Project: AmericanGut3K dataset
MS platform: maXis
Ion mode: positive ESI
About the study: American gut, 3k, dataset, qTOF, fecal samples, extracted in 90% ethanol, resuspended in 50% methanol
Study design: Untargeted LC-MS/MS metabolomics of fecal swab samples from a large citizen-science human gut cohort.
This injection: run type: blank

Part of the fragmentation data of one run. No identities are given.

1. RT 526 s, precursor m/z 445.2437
	89.058(106)
	181.053(69)
	181.943(55)
	207.017(109)
	207.041(95)
	209.078(63)
	245.140(80)
	257.149(57)
	299.159(83)
	338.048(52)
	342.194(55)
	357.065(60)
	359.039(126)
	399.250(224)
	402.104(46)
	412.843(66)
	424.123(75)
	429.094(63)
	443.303(158)
	443.330(247)
	445.244(1000)

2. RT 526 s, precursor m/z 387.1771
	121.100(176)
	136.036(176)
	139.118(264)
	167.053(264)
	185.142(286)
	249.066(264)
	264.064(198)
	273.176(253)
	322.311(319)
	339.340(560)
	342.209(308)
	368.398(352)
	369.212(176)
	371.227(253)
	385.251(1000)
	385.348(176)

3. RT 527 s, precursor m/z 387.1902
	125.093(435)
	187.054(544)
	226.038(630)
	231.170(565)
	283.143(348)
	324.330(370)
	328.249(565)
	331.189(500)
	339.250(522)
	339.309(348)
	341.124(565)
	341.194(913)
	343.245(456)
	374.309(804)
	385.203(348)
	385.251(1000)
	385.353(456)

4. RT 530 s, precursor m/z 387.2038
	83.086(106)
	117.978(97)
	201.908(67)
	219.125(52)
	228.017(58)
	249.082(94)
	288.970(67)
	338.358(106)
	341.195(301)
	384.284(70)
	385.249(137)
	385.285(143)
	387.202(1000)

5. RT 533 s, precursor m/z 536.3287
	87.045(134)
	95.085(49)
	99.082(75)
	140.070(73)
	159.115(73)
	227.029(51)
	230.005(58)
	253.038(129)
	263.843(53)
	281.281(53)
	282.280(1000)
	283.062(87)
	283.254(53)
	283.283(151)
	284.278(56)
	287.007(92)
	299.312(320)
	309.102(134)
	338.844(61)
	365.175(85)
	366.169(158)
	373.099(46)
	421.221(68)
	477.287(85)
	479.315(53)
	495.308(90)
	499.235(61)
	534.413(49)

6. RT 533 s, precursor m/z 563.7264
	108.087(71)
	117.089(127)
	176.140(86)
	179.176(73)
	186.126(73)
	214.142(66)
	215.142(73)
	247.834(83)
	263.767(81)
	281.296(176)
	282.276(719)
	282.955(66)
	283.287(325)
	300.309(73)
	309.326(156)
	310.311(1000)
	311.311(328)
	327.335(335)
	328.338(90)
	331.230(78)
	468.305(71)
	515.322(152)
	528.604(64)
	560.379(147)
	560.519(122)
	561.131(81)
	561.317(487)
	561.401(235)

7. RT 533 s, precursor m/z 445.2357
	79.056(86)
	80.947(55)
	99.939(69)
	107.086(72)
	111.123(86)
	203.176(47)
	214.089(86)
	257.156(66)
	274.928(61)
	299.162(119)
	307.233(53)
	324.988(47)
	335.098(47)
	341.197(58)
	353.236(64)
	361.001(64)
	367.334(64)
	385.341(72)
	399.234(119)
	443.329(316)
	445.241(1000)

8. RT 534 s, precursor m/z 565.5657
	148.039(45)
	166.132(54)
	175.122(42)
	186.125(36)
	208.101(36)
	215.162(36)
	231.163(34)
	233.173(36)
	281.293(159)
	282.282(467)
	283.285(111)
	284.288(36)
	284.830(54)
	293.697(49)
	299.303(159)
	301.218(42)
	304.992(45)
	309.328(140)
	310.311(602)
	311.302(108)
	313.318(43)
	327.338(201)
	409.772(36)
	427.186(38)
	562.321(86)
	563.324(55)
	563.388(76)
	565.570(1000)

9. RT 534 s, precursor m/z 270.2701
	88.077(450)
	162.141(1000)
	184.888(550)
	226.189(450)
	236.241(900)
	254.248(475)

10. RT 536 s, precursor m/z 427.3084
	87.045(648)
	163.964(730)
	186.079(541)
	260.907(541)
	281.008(622)
	333.083(811)
	382.791(541)
	384.750(459)
	410.206(595)
	425.137(595)
	425.179(1000)
	425.408(432)
	425.452(676)

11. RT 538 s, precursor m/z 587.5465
	88.052(36)
	115.087(32)
	138.064(53)
	177.127(50)
	181.950(53)
	191.960(42)
	204.974(33)
	205.987(29)
	208.916(32)
	249.926(39)
	265.944(31)
	274.904(35)
	283.271(35)
	284.808(36)
	311.955(46)
	330.960(35)
	331.213(47)
	333.280(44)
	391.973(42)
	395.296(35)
	414.964(36)
	421.233(44)
	455.985(68)
	475.184(32)
	475.991(36)
	558.017(500)
	584.471(33)
	587.550(1000)

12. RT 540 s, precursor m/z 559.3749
	87.041(109)
	90.978(73)
	101.097(77)
	123.077(93)
	144.917(105)
	145.096(157)
	176.134(89)
	190.897(121)
	227.051(93)
	234.179(194)
	235.169(141)
	276.896(73)
	281.299(101)
	299.302(77)
	310.313(202)
	321.129(93)
	342.768(85)
	359.130(89)
	389.262(93)
	429.900(77)
	494.739(113)
	516.325(198)
	545.358(93)
	556.348(69)
	556.372(117)
	556.404(137)
	557.377(190)
	559.381(1000)

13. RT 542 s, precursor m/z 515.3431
	95.086(467)
	157.069(403)
	188.912(371)
	190.894(419)
	199.061(387)
	227.016(419)
	246.054(484)
	256.276(1000)
	274.271(290)
	290.837(290)
	320.128(532)
	332.140(403)
	344.766(484)
	347.178(290)
	349.267(387)
	379.194(629)
	400.250(274)
	423.176(371)
	437.406(806)
	456.165(355)
	469.314(516)
	474.273(387)
	497.037(258)

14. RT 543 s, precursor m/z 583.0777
	80.948(211)
	87.045(408)
	99.048(183)
	117.090(486)
	157.122(204)
	203.122(197)
	212.919(232)
	214.919(211)
	229.142(246)
	243.942(183)
	249.019(232)
	274.910(190)
	279.296(253)
	282.281(458)
	284.290(211)
	289.935(211)
	296.956(303)
	299.309(218)
	300.323(211)
	302.829(197)
	308.110(197)
	353.969(197)
	379.250(190)
	411.986(260)
	456.979(190)
	475.996(289)
	558.011(1000)
	581.284(225)

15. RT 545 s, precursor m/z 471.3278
	115.072(64)
	193.193(73)
	226.195(112)
	262.833(50)
	305.237(62)
	311.308(50)
	327.363(59)
	344.042(56)
	423.330(64)
	427.313(48)
	469.305(56)
	471.326(1000)

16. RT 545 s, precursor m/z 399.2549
	101.095(338)
	109.099(42)
	143.009(107)
	155.147(99)
	160.831(52)
	175.144(62)
	190.897(95)
	199.075(465)
	200.075(47)
	225.088(47)
	235.245(40)
	299.161(1000)
	300.167(251)
	309.144(65)
	379.278(50)
	384.331(50)
	397.300(152)
	399.250(880)

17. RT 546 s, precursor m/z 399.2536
	83.089(151)
	98.985(133)
	101.096(280)
	103.040(78)
	141.091(84)
	167.102(96)
	173.093(84)
	190.903(60)
	195.098(63)
	199.073(413)
	263.308(51)
	281.094(54)
	283.100(57)
	295.189(87)
	299.109(139)
	299.163(1000)
	300.174(75)
	300.949(66)
	301.166(48)
	353.229(51)
	397.180(72)
	397.312(69)
	399.250(916)

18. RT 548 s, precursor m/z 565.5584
	281.296(146)
	282.280(932)
	283.285(245)
	284.285(30)
	299.307(214)
	300.311(63)
	309.326(158)
	310.311(1000)
	311.313(228)
	312.321(61)
	327.338(187)

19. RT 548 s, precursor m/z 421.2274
	85.100(60)
	150.030(86)
	161.087(53)
	221.054(58)
	223.113(67)
	227.199(41)
	281.060(48)
	289.125(58)
	301.170(46)
	321.145(384)
	343.702(86)
	405.323(46)
	416.884(38)
	419.276(48)
	421.232(1000)

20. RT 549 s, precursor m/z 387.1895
	80.948(229)
	90.976(248)
	109.066(330)
	121.105(238)
	163.963(202)
	216.919(193)
	223.066(293)
	283.150(275)
	299.084(284)
	341.189(615)
	343.184(184)
	384.273(147)
	385.257(1000)

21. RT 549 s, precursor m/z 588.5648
	87.044(84)
	99.080(78)
	117.093(134)
	146.111(65)
	175.136(177)
	206.144(82)
	210.923(71)
	225.092(65)
	263.959(78)
	310.321(127)
	313.158(82)
	329.967(84)
	331.219(82)
	349.260(91)
	350.036(65)
	361.208(71)
	367.286(67)
	389.075(84)
	393.979(67)
	438.799(71)
	475.993(103)
	531.252(82)
	532.084(84)
	558.022(390)
	559.017(134)
	582.977(80)
	586.050(1000)
	587.042(134)

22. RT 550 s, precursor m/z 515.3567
	133.085(76)
	162.158(65)
	163.094(104)
	164.925(90)
	188.908(67)
	207.216(87)
	246.152(53)
	253.102(81)
	256.255(96)
	268.854(51)
	269.840(73)
	278.216(87)
	299.059(96)
	312.305(110)
	315.256(79)
	332.987(59)
	347.075(53)
	350.086(45)
	369.176(81)
	385.226(70)
	470.324(51)
	501.382(87)
	512.492(155)
	513.506(51)
	515.357(1000)

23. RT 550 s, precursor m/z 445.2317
	135.082(157)
	141.165(139)
	149.021(91)
	162.017(83)
	167.062(104)
	190.065(78)
	199.063(113)
	244.125(78)
	273.976(83)
	275.113(78)
	275.137(104)
	299.158(70)
	307.189(100)
	359.032(330)
	360.004(91)
	371.238(87)
	375.239(100)
	399.228(213)
	400.254(126)
	429.090(78)
	429.238(74)
	443.338(1000)
	443.389(100)

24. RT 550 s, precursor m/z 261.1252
	112.075(575)
	162.094(650)
	179.118(550)
	208.079(550)
	217.127(650)
	221.155(800)
	234.067(1000)

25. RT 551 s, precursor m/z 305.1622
	129.048(688)
	240.884(968)
	247.136(500)
	259.847(1000)
	262.835(938)
	303.144(562)

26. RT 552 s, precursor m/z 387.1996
	138.056(50)
	149.025(114)
	184.887(71)
	227.052(42)
	237.232(87)
	250.998(45)
	277.250(53)
	278.228(56)
	282.044(61)
	283.154(101)
	301.208(114)
	340.347(66)
	341.192(262)
	385.257(249)
	385.291(156)
	387.201(1000)

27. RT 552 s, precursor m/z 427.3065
	90.972(57)
	112.036(77)
	143.070(48)
	175.076(55)
	192.111(59)
	203.104(48)
	207.110(77)
	311.375(61)
	336.332(43)
	384.746(43)
	397.488(59)
	411.007(48)
	412.183(57)
	425.255(59)
	427.305(1000)

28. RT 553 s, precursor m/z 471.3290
	80.948(85)
	90.976(85)
	119.068(64)
	169.092(85)
	212.235(64)
	251.043(72)
	287.836(51)
	327.137(96)
	350.150(77)
	357.192(64)
	363.175(48)
	394.154(48)
	409.225(56)
	436.221(90)
	458.181(69)
	468.313(43)
	468.993(51)
	469.234(51)
	469.349(45)
	471.326(1000)

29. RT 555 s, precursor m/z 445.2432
	89.058(77)
	107.968(71)
	125.122(77)
	133.099(95)
	162.126(80)
	199.078(59)
	299.168(83)
	342.781(53)
	359.039(80)
	398.379(65)
	398.453(80)
	399.239(249)
	400.201(83)
	400.240(53)
	442.312(83)
	443.259(80)
	443.289(127)
	443.339(470)
	445.242(1000)

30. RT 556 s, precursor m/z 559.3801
	90.979(55)
	99.078(51)
	107.967(53)
	136.148(68)
	157.123(55)
	162.903(68)
	181.049(62)
	185.098(57)
	197.117(48)
	199.097(62)
	224.940(62)
	227.199(64)
	234.180(53)
	280.168(79)
	310.298(55)
	314.962(48)
	344.776(51)
	351.296(57)
	373.104(73)
	477.308(62)
	503.014(48)
	513.342(55)
	517.332(57)
	550.034(59)
	556.563(55)
	557.302(77)
	557.436(53)
	559.382(1000)

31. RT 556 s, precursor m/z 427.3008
	79.054(66)
	90.976(48)
	135.076(50)
	149.053(48)
	149.125(44)
	165.051(42)
	177.113(71)
	229.048(44)
	274.270(42)
	295.885(37)
	324.329(39)
	380.184(48)
	382.830(42)
	383.067(39)
	425.224(42)
	425.334(60)
	427.303(1000)

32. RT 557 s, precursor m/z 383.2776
	83.087(216)
	111.120(141)
	171.135(161)
	203.123(141)
	270.056(95)
	304.308(85)
	315.099(80)
	316.939(106)
	322.815(131)
	331.264(90)
	338.339(437)
	339.348(90)
	351.940(121)
	354.297(90)
	362.768(166)
	381.303(95)
	381.338(226)
	383.278(1000)

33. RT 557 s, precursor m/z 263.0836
	136.122(82)
	208.079(67)
	217.074(122)
	219.091(169)
	219.213(64)
	220.098(58)
	234.083(117)
	235.078(149)
	236.090(58)
	236.910(93)
	261.132(52)
	263.081(1000)

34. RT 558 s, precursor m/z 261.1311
	164.088(46)
	178.066(67)
	179.069(62)
	190.064(65)
	197.869(37)
	206.084(81)
	217.085(58)
	261.133(1000)

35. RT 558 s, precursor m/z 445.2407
	107.970(75)
	149.051(58)
	184.072(38)
	193.997(75)
	199.070(46)
	201.127(46)
	220.946(42)
	239.093(66)
	239.125(46)
	299.160(42)
	325.279(42)
	350.771(80)
	359.022(49)
	363.313(77)
	371.233(55)
	399.197(40)
	399.223(102)
	399.252(142)
	400.246(40)
	401.258(55)
	429.249(46)
	443.088(75)
	443.327(288)
	445.241(1000)

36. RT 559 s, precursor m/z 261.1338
	92.027(51)
	120.053(59)
	132.044(76)
	176.019(88)
	186.095(45)
	190.067(99)
	205.049(59)
	219.091(107)
	228.896(65)
	233.077(68)
	234.075(82)
	235.090(102)
	245.072(59)
	246.054(76)
	259.104(51)
	261.131(1000)

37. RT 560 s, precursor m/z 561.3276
	87.044(38)
	167.064(32)
	180.111(34)
	185.107(36)
	226.044(35)
	231.931(33)
	264.271(33)
	281.296(91)
	282.235(50)
	282.278(1000)
	283.286(39)
	299.308(225)
	309.333(90)
	310.311(750)
	311.313(97)
	327.336(91)
	392.304(36)
	400.233(49)
	435.432(47)
	474.050(32)
	474.274(31)
	482.874(32)
	559.381(448)
	559.525(104)
	561.330(471)

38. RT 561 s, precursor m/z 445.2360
	83.049(64)
	101.096(121)
	106.022(75)
	138.054(67)
	155.085(59)
	163.897(56)
	199.072(48)
	299.154(83)
	307.185(64)
	332.172(46)
	347.151(43)
	353.215(48)
	391.097(75)
	399.153(48)
	399.247(346)
	400.225(150)
	400.264(89)
	429.105(86)
	443.298(126)
	443.336(375)
	445.238(1000)

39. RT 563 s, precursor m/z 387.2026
	80.947(60)
	167.105(60)
	175.117(50)
	180.879(50)
	246.792(50)
	283.155(108)
	341.192(90)
	342.193(116)
	385.202(44)
	385.260(360)
	385.336(52)
	387.198(1000)

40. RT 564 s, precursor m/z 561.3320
	140.044(57)
	190.904(71)
	206.140(71)
	281.291(76)
	282.280(745)
	283.265(57)
	299.305(112)
	308.311(41)
	309.318(55)
	310.310(815)
	310.972(57)
	324.999(43)
	344.781(60)
	369.296(50)
	418.019(46)
	433.300(50)
	441.269(50)
	499.083(51)
	503.339(44)
	515.318(135)
	520.748(51)
	536.861(44)
	545.447(67)
	558.369(78)
	558.747(64)
	559.374(649)
	559.508(190)
	561.325(1000)

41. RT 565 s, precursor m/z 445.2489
	107.973(73)
	135.116(46)
	151.059(46)
	190.911(68)
	207.189(76)
	237.793(125)
	269.082(62)
	271.150(54)
	299.172(168)
	327.254(49)
	342.770(49)
	365.210(65)
	385.160(60)
	391.066(92)
	399.250(295)
	400.197(111)
	424.679(57)
	429.090(62)
	437.133(70)
	443.142(84)
	443.292(201)
	443.333(1000)

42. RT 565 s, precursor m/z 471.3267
	97.057(56)
	138.905(41)
	142.950(34)
	251.047(51)
	261.138(41)
	308.009(29)
	343.984(38)
	351.211(39)
	386.990(34)
	387.245(38)
	404.059(34)
	425.327(43)
	469.222(34)
	469.345(74)
	469.409(39)
	471.328(1000)

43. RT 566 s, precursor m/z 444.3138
	107.967(121)
	115.073(99)
	140.068(82)
	143.009(159)
	162.899(91)
	176.036(82)
	199.072(151)
	227.036(99)
	275.085(82)
	277.069(99)
	286.139(103)
	299.166(259)
	341.185(86)
	357.191(78)
	373.714(91)
	393.946(95)
	399.247(1000)
	400.245(185)
	401.255(73)
	402.371(108)
	425.292(78)
	442.270(103)
	442.349(112)

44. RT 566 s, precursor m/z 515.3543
	87.046(102)
	101.098(78)
	115.082(72)
	159.013(100)
	177.104(69)
	188.888(61)
	190.906(78)
	208.890(102)
	208.918(161)
	242.295(72)
	256.266(53)
	256.731(50)
	285.024(53)
	285.064(66)
	290.822(47)
	318.994(97)
	345.006(89)
	459.308(53)
	472.267(58)
	512.371(80)
	512.498(211)
	513.500(97)
	515.358(1000)

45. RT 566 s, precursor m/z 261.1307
	90.979(40)
	161.110(57)
	191.068(49)
	203.128(40)
	205.077(44)
	206.083(44)
	214.902(51)
	219.094(100)
	234.082(62)
	235.087(45)
	249.906(47)
	259.114(34)
	261.130(1000)

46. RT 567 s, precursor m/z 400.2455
	80.947(59)
	83.087(139)
	101.098(50)
	155.090(54)
	184.898(48)
	190.898(98)
	191.903(46)
	193.067(52)
	195.048(46)
	199.046(59)
	199.072(872)
	213.229(76)
	221.138(43)
	239.989(54)
	243.097(48)
	245.067(61)
	284.814(59)
	285.149(41)
	297.751(37)
	299.104(59)
	299.163(1000)
	300.174(46)
	325.196(57)
	353.960(50)
	397.249(54)
	400.249(183)

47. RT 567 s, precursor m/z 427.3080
	128.108(89)
	191.905(43)
	225.095(48)
	242.279(41)
	243.911(41)
	309.162(50)
	382.259(41)
	383.940(72)
	397.239(50)
	422.929(38)
	424.235(62)
	427.302(1000)

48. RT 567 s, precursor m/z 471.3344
	80.951(58)
	87.045(29)
	131.009(42)
	134.078(44)
	137.133(47)
	140.021(45)
	163.143(44)
	175.017(50)
	185.088(45)
	335.166(44)
	364.777(40)
	373.205(44)
	397.250(48)
	425.293(44)
	431.028(37)
	451.278(55)
	469.219(45)
	469.309(65)
	469.362(27)
	471.329(1000)

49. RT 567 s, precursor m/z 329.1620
	98.984(56)
	113.132(109)
	116.970(67)
	124.086(89)
	137.093(92)
	158.961(67)
	173.994(84)
	204.074(70)
	254.202(72)
	282.279(56)
	283.152(59)
	327.254(167)
	329.157(1000)

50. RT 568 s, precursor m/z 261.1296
	93.072(41)
	121.073(58)
	192.891(42)
	205.081(34)
	206.089(35)
	207.067(44)
	207.090(63)
	219.089(86)
	231.034(32)
	235.086(71)
	261.131(1000)

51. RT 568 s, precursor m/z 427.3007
	90.976(96)
	97.100(43)
	115.078(47)
	135.004(37)
	136.110(33)
	166.124(53)
	170.151(68)
	175.096(53)
	190.904(55)
	239.098(39)
	246.857(33)
	265.140(51)
	302.300(68)
	317.813(33)
	336.335(67)
	359.027(49)
	379.309(33)
	380.282(49)
	381.264(35)
	424.990(49)
	425.288(45)
	425.461(39)
	427.305(1000)
